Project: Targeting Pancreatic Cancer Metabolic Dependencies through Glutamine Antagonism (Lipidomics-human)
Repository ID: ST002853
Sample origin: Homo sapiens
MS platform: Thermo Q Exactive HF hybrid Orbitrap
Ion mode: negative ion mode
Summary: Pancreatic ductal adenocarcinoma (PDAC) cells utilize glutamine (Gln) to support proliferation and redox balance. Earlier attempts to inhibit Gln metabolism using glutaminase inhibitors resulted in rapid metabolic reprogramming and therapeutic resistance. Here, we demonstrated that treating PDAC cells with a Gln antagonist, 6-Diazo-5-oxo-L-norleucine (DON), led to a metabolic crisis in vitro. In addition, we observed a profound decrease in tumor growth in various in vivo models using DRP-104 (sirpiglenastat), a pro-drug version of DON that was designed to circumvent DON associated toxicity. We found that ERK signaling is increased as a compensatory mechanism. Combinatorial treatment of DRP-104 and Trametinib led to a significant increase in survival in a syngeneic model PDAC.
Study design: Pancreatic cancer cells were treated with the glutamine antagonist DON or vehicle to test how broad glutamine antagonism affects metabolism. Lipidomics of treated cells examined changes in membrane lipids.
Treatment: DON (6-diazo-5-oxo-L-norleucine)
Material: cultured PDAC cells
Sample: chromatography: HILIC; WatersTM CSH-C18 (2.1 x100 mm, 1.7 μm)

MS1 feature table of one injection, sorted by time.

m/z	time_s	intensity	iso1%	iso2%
485.799	626	2.5e4	-	-
121.504	626	2.5e4	-	-
116.949	626	2.4e4	-	-
178.826	626	2.2e4	-	-
232.867	626	2.0e4	-	-
100.945	627	1.2e5	-	-
94.962	627	9.0e4	-	-
94.996	627	7.0e4	-	-
77.769	627	4.7e4	-	-
138.889	627	4.7e4	-	-
213.879	627	3.5e4	-	-
280.873	627	2.2e4	-	-
201.801	627	2.2e4	-	-
91.005	627	2.1e4	-	-
121.496	629	5.3e4	-	-
121.452	629	3.4e4	-	-
152.866	629	3.1e4	-	-
214.901	629	2.8e4	-	-
150.869	629	2.1e4	-	-
77.758	629	2.1e4	-	-
174.908	629	2.0e4	-	-
77.735	630	3.5e4	-	-
150.936	630	3.1e4	-	-
257.818	630	2.9e4	-	-
100.985	630	2.0e4	-	-
121.516	631	6.6e4	-	-
162.959	631	3.2e4	-	-
255.821	631	2.7e4	-	-
74.991	631	2.6e4	-	-
164.938	631	2.5e4	-	-
150.937	631	2.2e4	-	-
262.906	633	4.0e4	-	-
116.904	633	4.0e4	-	-
256.889	633	2.9e4	-	-
196.934	633	2.4e4	-	-
122.966	633	2.3e4	-	-
121.473	634	6.9e4	-	-
222.914	634	6.1e4	-	-
228.931	634	2.3e4	-	-
188.938	634	1.9e4	-	-
